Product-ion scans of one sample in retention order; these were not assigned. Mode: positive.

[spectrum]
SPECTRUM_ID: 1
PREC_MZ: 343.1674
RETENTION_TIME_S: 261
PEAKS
{105.038, 88};{106.042, 8};{119.092, 6};{123.085, 6};{135.086, 5};{137.064, 6};{149.066, 6};{149.102, 6}
{163.082, 100};{164.086, 11}

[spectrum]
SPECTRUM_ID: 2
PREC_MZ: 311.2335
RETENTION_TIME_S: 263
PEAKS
{93.073, 7};{95.053, 7};{105.038, 51};{109.106, 9};{123.087, 9};{125.065, 9};{137.102, 9};{149.066, 100}
{149.103, 10};{211.083, 33}

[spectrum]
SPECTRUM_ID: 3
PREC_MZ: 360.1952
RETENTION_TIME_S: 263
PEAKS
{105.038, 90};{106.043, 5};{107.089, 6};{119.090, 5};{137.064, 7};{163.082, 100};{164.085, 18};{273.113, 5}

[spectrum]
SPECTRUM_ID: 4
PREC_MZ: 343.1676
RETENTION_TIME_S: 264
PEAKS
{95.089, 5};{105.038, 100};{109.071, 6};{125.102, 7};{137.103, 5};{149.103, 5};{163.082, 98};{164.085, 9}
{273.111, 9};{291.123, 12}

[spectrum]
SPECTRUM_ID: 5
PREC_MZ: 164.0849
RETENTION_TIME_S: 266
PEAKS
{77.043, 23};{95.053, 36};{105.039, 100};{106.042, 11}

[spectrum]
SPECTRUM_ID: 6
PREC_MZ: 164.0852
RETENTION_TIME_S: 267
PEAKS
{77.042, 23};{95.053, 30};{105.039, 100};{106.046, 6}

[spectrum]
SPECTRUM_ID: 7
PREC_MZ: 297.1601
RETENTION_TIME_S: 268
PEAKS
{91.059, 20};{107.053, 58};{119.054, 22};{120.062, 38};{129.075, 38};{133.071, 28};{135.050, 78};{149.066, 18}
{215.033, 27};{225.099, 100}

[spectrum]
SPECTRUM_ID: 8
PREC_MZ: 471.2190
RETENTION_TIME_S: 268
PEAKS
{107.052, 9};{137.065, 10};{161.066, 13};{162.074, 11};{233.086, 48};{261.120, 100};{262.125, 20};{267.112, 10}
{277.133, 10};{309.161, 39}

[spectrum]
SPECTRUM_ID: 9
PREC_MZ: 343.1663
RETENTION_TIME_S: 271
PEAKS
{95.054, 5};{95.089, 5};{105.038, 100};{105.075, 5};{106.042, 6};{125.100, 5};{149.102, 7};{161.103, 5}
{163.082, 82};{164.085, 13}

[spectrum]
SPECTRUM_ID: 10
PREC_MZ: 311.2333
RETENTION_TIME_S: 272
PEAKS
{95.055, 8};{105.039, 56};{107.054, 12};{121.106, 8};{123.086, 9};{149.066, 100};{197.019, 9};{212.208, 10}
{215.030, 21};{309.216, 40}

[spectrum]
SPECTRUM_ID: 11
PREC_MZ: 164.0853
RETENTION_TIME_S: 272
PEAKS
{77.042, 22};{95.053, 33};{105.039, 100};{106.042, 9}

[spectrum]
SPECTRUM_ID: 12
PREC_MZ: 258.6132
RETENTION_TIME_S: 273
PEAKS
{105.038, 100};{106.041, 8};{160.998, 6};{163.082, 36};{164.085, 6};{179.008, 15};{197.020, 28};{215.031, 43}

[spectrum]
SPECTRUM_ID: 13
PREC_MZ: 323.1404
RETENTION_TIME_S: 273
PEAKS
{105.037, 9};{160.997, 18};{178.085, 9};{179.008, 33};{193.109, 11};{197.021, 62};{215.031, 100};{233.043, 10}
{281.128, 45};{313.111, 11}

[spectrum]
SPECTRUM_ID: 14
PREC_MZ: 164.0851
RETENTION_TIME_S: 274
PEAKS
{77.042, 22};{95.053, 35};{105.039, 100};{106.043, 7}

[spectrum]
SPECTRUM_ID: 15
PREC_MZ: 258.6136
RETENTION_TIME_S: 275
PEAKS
{95.054, 6};{105.038, 100};{106.041, 11};{163.082, 32};{164.083, 6};{179.007, 8};{197.019, 12};{215.030, 21}

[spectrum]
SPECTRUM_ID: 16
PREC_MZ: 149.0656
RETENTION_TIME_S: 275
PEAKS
{77.043, 25};{95.054, 36};{105.039, 100};{106.043, 5};{149.066, 15}

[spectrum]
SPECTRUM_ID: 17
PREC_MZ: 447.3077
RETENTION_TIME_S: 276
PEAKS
{105.038, 4};{125.101, 4};{133.069, 4};{149.068, 5};{197.018, 3};{215.029, 6};{261.119, 6};{335.197, 4}
{445.236, 4};{447.308, 100}

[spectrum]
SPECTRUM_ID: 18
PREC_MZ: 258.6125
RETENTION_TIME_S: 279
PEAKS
{77.043, 4};{95.054, 5};{105.037, 100};{106.041, 11};{160.997, 7};{163.082, 38};{179.008, 17};{197.020, 25}
{215.030, 41};{216.033, 5}

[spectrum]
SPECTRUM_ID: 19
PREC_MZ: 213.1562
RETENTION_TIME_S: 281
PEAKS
{77.042, 9};{79.057, 8};{81.074, 19};{91.058, 15};{95.053, 24};{95.090, 14};{105.038, 100};{106.041, 9}
{107.088, 9};{149.065, 43}

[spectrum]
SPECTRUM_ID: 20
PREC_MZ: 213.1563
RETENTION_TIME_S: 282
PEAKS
{77.042, 9};{79.058, 6};{81.074, 15};{91.057, 11};{93.074, 10};{95.053, 9};{95.089, 11};{105.038, 100}
{107.090, 10};{149.065, 30}

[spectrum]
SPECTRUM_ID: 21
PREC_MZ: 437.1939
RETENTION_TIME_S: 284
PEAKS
{251.137, 5};{377.167, 6};{417.276, 14};{435.177, 8};{435.286, 100};{437.194, 11}

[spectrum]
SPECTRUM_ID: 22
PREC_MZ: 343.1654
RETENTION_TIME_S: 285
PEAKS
{95.052, 6};{105.037, 84};{106.041, 7};{121.106, 5};{133.106, 6};{135.084, 4};{137.101, 6};{149.065, 6}
{163.082, 100};{164.086, 14}

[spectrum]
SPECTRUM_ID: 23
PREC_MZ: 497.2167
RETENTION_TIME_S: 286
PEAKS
{117.074, 26};{175.118, 25};{261.119, 100};{317.146, 23};{377.171, 41};{378.172, 12};{437.194, 56};{438.197, 15}
{495.302, 15};{497.216, 51}

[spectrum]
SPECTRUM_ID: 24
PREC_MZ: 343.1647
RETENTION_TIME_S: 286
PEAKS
{95.054, 5};{105.037, 98};{106.039, 4};{149.064, 5};{163.081, 100};{164.085, 9};{215.031, 5};{237.110, 12}

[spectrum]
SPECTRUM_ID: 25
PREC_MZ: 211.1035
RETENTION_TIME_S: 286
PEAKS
{77.042, 8};{95.053, 11};{105.038, 100};{106.039, 5};{149.065, 50};{169.082, 5}

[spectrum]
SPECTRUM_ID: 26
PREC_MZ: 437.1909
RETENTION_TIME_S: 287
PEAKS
{175.118, 7};{235.142, 13};{377.170, 10};{435.176, 100};{435.254, 6};{435.284, 9};{437.187, 9}

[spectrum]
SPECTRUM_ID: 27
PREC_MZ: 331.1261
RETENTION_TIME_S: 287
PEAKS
{105.037, 30};{149.065, 100};{150.068, 9};{331.125, 16}

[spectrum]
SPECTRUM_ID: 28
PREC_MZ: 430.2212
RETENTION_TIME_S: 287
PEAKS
{105.038, 16};{113.063, 7};{133.105, 11};{149.064, 100};{150.067, 11};{175.118, 35};{227.137, 9};{235.141, 63}
{236.143, 8};{245.147, 6}

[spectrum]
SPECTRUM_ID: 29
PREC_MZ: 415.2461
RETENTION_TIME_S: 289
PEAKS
{97.105, 38};{105.037, 8};{107.089, 25};{125.101, 100};{135.086, 16};{149.063, 19};{171.108, 30};{189.118, 36}
{227.135, 34};{415.244, 33}

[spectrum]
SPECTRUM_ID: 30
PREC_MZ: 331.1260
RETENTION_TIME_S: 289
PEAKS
{105.037, 26};{149.065, 100};{150.068, 10}

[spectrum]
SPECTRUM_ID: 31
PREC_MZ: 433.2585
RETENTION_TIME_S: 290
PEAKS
{97.104, 22};{125.101, 82};{153.096, 17};{171.108, 26};{189.119, 63};{227.134, 82};{245.145, 100};{431.221, 14}
{431.253, 18};{431.310, 17}

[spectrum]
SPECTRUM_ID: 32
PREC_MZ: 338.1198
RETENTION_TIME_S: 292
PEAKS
{105.038, 51};{107.053, 99};{111.048, 46};{123.084, 50};{147.125, 54};{179.008, 43};{245.077, 54};{318.249, 66}
{336.264, 77};{338.119, 100}

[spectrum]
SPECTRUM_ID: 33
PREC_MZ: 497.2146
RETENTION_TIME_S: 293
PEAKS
{117.074, 15};{133.106, 21};{175.118, 35};{235.141, 55};{261.118, 85};{317.147, 36};{377.169, 56};{437.190, 67}
{495.293, 15};{497.215, 100}

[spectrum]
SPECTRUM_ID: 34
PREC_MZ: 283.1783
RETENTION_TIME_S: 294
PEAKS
{105.040, 10};{107.053, 100};{108.056, 7};{119.088, 5};{121.071, 7};{125.068, 5};{133.069, 6};{147.086, 11}
{197.020, 11};{215.037, 8}

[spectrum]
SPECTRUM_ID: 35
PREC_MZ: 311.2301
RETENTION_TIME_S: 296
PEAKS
{83.089, 8};{93.074, 9};{105.037, 48};{107.089, 12};{119.090, 9};{133.106, 8};{149.064, 100};{149.101, 9}
{163.119, 8};{293.221, 10}

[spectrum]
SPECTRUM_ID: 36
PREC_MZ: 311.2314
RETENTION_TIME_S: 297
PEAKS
{79.058, 11};{95.089, 12};{105.037, 59};{105.074, 9};{107.089, 13};{109.106, 10};{125.102, 10};{139.115, 10}
{149.065, 100};{293.223, 17}

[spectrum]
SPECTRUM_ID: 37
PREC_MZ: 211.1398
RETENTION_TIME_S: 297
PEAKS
{77.043, 7};{81.072, 4};{95.052, 11};{105.037, 100};{105.073, 4};{106.043, 5};{149.064, 56};{150.068, 6}

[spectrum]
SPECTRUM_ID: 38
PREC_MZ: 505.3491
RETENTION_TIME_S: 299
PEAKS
{149.065, 4};{149.101, 4};{181.130, 6};{209.129, 4};{227.136, 9};{245.147, 6};{283.164, 9};{453.270, 5}
{503.313, 15};{505.348, 100}

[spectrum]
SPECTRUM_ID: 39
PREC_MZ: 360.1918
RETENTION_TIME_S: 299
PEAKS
{95.090, 4};{105.037, 67};{106.040, 5};{149.067, 7};{163.080, 100};{164.086, 11};{179.077, 5}

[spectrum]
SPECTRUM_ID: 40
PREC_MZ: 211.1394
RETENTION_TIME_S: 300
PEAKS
{77.042, 9};{79.057, 7};{83.051, 5};{91.059, 10};{93.073, 6};{95.053, 15};{105.038, 100};{105.074, 7}
{106.042, 6};{149.064, 50}

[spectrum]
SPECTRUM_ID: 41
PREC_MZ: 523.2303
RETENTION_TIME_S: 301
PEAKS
{117.074, 23};{143.089, 18};{343.158, 16};{403.184, 33};{463.207, 75};{464.210, 18};{521.292, 27};{521.325, 28}
{521.360, 47};{523.231, 100}

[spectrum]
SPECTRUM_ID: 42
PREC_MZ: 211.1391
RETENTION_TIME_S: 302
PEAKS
{77.042, 10};{95.053, 10};{105.037, 100};{105.074, 5};{106.041, 7};{149.065, 38};{150.070, 5};{181.069, 4}

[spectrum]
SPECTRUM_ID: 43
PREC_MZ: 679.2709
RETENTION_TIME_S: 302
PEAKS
{337.115, 52};{338.117, 9};{353.236, 7};{365.148, 100};{366.151, 24};{387.217, 11};{677.404, 6}

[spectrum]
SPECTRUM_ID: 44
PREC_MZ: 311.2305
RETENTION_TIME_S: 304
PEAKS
{81.073, 12};{93.074, 12};{95.089, 15};{105.037, 53};{107.089, 11};{109.105, 11};{131.090, 14};{141.131, 25}
{149.065, 100};{149.101, 13}

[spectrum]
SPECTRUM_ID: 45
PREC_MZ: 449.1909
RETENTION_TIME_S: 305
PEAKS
{133.069, 5};{149.065, 5};{233.088, 4};{259.162, 4};{271.212, 4};{333.104, 24};{334.105, 5};{447.247, 11}
{447.283, 6};{449.191, 100}

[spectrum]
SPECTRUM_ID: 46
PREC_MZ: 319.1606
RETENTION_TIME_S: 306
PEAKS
{105.037, 15};{149.065, 23};{150.066, 19};{151.069, 15};{169.065, 15};{187.076, 10};{196.084, 12};{197.121, 18}
{211.082, 30};{319.160, 100}

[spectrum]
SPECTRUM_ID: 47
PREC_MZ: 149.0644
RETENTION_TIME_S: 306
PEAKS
{77.042, 27};{95.053, 36};{105.038, 100};{106.048, 6};{149.063, 16}

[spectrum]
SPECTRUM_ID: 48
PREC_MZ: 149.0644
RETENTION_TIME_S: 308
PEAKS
{77.042, 25};{95.052, 46};{96.056, 5};{105.038, 100};{106.042, 11};{149.064, 16}

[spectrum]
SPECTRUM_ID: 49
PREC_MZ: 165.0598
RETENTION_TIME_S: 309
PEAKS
{77.040, 7};{84.962, 4};{95.053, 10};{105.040, 17};{111.048, 7};{121.033, 100};{122.035, 5};{165.059, 12}

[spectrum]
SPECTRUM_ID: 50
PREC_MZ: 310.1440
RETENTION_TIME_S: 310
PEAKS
{105.074, 24};{107.053, 30};{133.069, 31};{133.104, 23};{137.064, 25};{147.048, 45};{161.065, 24};{162.073, 54}
{235.084, 45};{310.144, 100}

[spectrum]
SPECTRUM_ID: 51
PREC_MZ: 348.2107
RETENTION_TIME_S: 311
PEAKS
{113.063, 100};{114.067, 8};{121.033, 7};{133.103, 5};{149.065, 10};{165.059, 11}

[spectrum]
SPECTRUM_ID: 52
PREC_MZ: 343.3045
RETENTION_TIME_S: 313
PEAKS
{105.037, 10};{163.079, 11};{183.179, 6};{240.239, 100};{241.242, 15}

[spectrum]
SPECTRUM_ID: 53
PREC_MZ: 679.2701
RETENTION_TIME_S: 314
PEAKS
{337.114, 57};{338.117, 9};{349.209, 5};{351.222, 4};{353.111, 18};{365.146, 100};{365.202, 5};{366.149, 23}

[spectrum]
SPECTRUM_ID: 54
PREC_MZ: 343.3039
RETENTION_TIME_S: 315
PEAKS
{95.051, 6};{105.037, 86};{106.040, 6};{149.064, 13};{163.079, 100};{164.085, 9};{209.066, 6};{215.027, 6}
{240.239, 83};{241.242, 16}

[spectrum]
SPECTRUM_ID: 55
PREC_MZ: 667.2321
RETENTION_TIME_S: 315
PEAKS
{227.148, 4};{335.198, 8};{335.225, 11};{337.114, 100};{338.118, 27};{353.109, 99};{354.112, 19};{549.239, 5}
{609.266, 12};{610.274, 5}

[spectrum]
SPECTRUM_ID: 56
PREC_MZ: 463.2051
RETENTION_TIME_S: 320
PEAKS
{131.092, 3};{133.103, 2};{149.064, 3};{227.133, 2};{233.086, 3};{347.117, 14};{348.124, 4};{461.264, 7}
{461.299, 4};{463.204, 100}

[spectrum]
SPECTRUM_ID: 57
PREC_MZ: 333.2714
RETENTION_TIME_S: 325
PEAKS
{95.088, 5};{105.037, 28};{109.105, 5};{149.064, 100};{150.067, 11}

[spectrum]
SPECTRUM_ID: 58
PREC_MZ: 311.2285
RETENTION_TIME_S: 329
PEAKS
{81.073, 8};{93.073, 13};{105.037, 46};{107.052, 11};{107.089, 7};{109.104, 7};{147.047, 7};{149.064, 100}
{149.101, 7};{287.123, 7}

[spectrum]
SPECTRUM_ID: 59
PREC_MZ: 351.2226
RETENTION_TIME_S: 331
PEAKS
{91.054, 7};{95.088, 6};{105.035, 9};{109.104, 6};{125.099, 8};{149.101, 6};{163.080, 12};{291.196, 6}
{349.204, 14};{351.221, 100}

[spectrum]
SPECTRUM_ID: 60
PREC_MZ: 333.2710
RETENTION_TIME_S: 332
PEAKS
{105.037, 23};{149.063, 100};{150.067, 11}

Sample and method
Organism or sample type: Homo sapiens
Acquired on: maXis
Preparation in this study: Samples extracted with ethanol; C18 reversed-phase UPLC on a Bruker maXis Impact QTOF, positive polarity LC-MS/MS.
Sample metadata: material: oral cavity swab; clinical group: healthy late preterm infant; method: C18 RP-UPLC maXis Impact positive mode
